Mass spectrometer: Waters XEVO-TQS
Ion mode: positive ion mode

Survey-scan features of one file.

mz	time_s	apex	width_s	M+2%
570.569	441	3.2e7	8	-
526.456	441	3.1e7	8	-
570.121	441	3.1e7	10	-
570.505	441	3.0e7	10	-
659.240	441	2.7e7	20	-
659.176	441	2.7e7	20	-
659.304	441	2.6e7	14	-
659.368	441	2.3e7	14	-
658.216	444	3.7e7	20	-
658.024	444	3.5e7	24	-
482.471	444	3.4e7	8	-
761.482	444	3.3e7	10	-
482.535	444	3.3e7	8	-
656.167	444	3.2e7	24	-
570.441	444	2.8e7	10	-
482.151	444	2.5e7	8	-
761.546	446	2.9e7	8	-
673.261	448	3.7e7	10	-
673.133	448	3.5e7	22	-
717.500	448	3.3e7	10	-
673.389	448	3.1e7	8	-
628.510	450	6.5e7	18	-
628.638	450	5.6e7	18	-
584.078	450	5.4e7	20	-
628.062	450	5.3e7	18	-
628.702	450	5.1e7	20	-
628.766	450	5.0e7	22	-
628.830	450	4.8e7	18	-
628.894	450	4.6e7	20	-
627.933	450	4.3e7	10	-
731.841	452	8.7e7	8	-
584.270	452	6.7e7	16	-
584.206	452	6.6e7	18	-
584.398	452	6.5e7	18	-
584.334	452	6.4e7	16	-
584.590	452	6.2e7	16	-
584.462	452	6.1e7	18	-
584.142	452	6.1e7	18	-
584.526	452	6.1e7	18	-
584.654	452	5.5e7	20	-
584.846	452	5.0e7	10	-
584.782	452	4.9e7	12	-
584.910	452	4.8e7	14	-
584.718	452	4.8e7	16	-
584.014	452	4.7e7	24	-
584.974	452	4.6e7	12	-
585.102	452	4.1e7	8	-
583.950	452	4.1e7	14	-
629.022	452	4.1e7	20	-
629.086	452	4.1e7	14	-
628.958	452	4.0e7	22	-
629.214	452	3.2e7	12	-
540.222	454	6.2e7	16	-
540.350	454	6.0e7	16	-
540.478	454	5.9e7	18	-
540.606	454	5.8e7	12	-
540.093	454	5.6e7	18	-
540.414	454	5.6e7	16	-
540.286	454	5.6e7	16	-
540.542	454	5.6e7	16	-
540.030	454	5.5e7	16	-
540.670	454	5.2e7	14	-
540.926	454	4.7e7	10	-
539.966	454	4.3e7	16	-
540.798	454	4.3e7	8	-
585.038	454	4.2e7	10	-
629.150	454	4.2e7	14	-
58.883	454	3.8e7	10	-
540.158	456	5.6e7	16	-
496.493	456	4.8e7	10	-
496.365	456	4.5e7	12	-
496.236	456	4.5e7	10	-
496.173	456	4.4e7	10	-
540.734	456	4.4e7	14	-
540.990	456	4.3e7	10	-
496.429	456	4.2e7	10	-
496.557	456	4.1e7	10	-
496.621	456	3.9e7	8	-
541.054	456	3.8e7	8	-
496.877	456	3.8e7	8	-
540.862	456	3.8e7	10	-
497.005	456	3.1e7	8	-
686.193	458	4.5e7	10	-
686.258	458	4.4e7	10	-
496.301	458	4.4e7	10	-
686.514	458	4.2e7	10	-
496.108	458	4.1e7	10	-
686.129	458	4.1e7	10	-
496.044	458	3.9e7	10	-
686.450	458	3.8e7	10	-
59.075	458	3.7e7	10	-
59.139	458	3.6e7	10	-
686.770	458	3.6e7	8	-
730.304	458	3.6e7	8	-
58.947	458	3.5e7	10	-
642.274	460	4.5e7	10	-
642.659	460	4.4e7	10	-
686.578	460	4.2e7	10	-
642.723	460	3.9e7	10	-
643.107	460	3.6e7	8	-
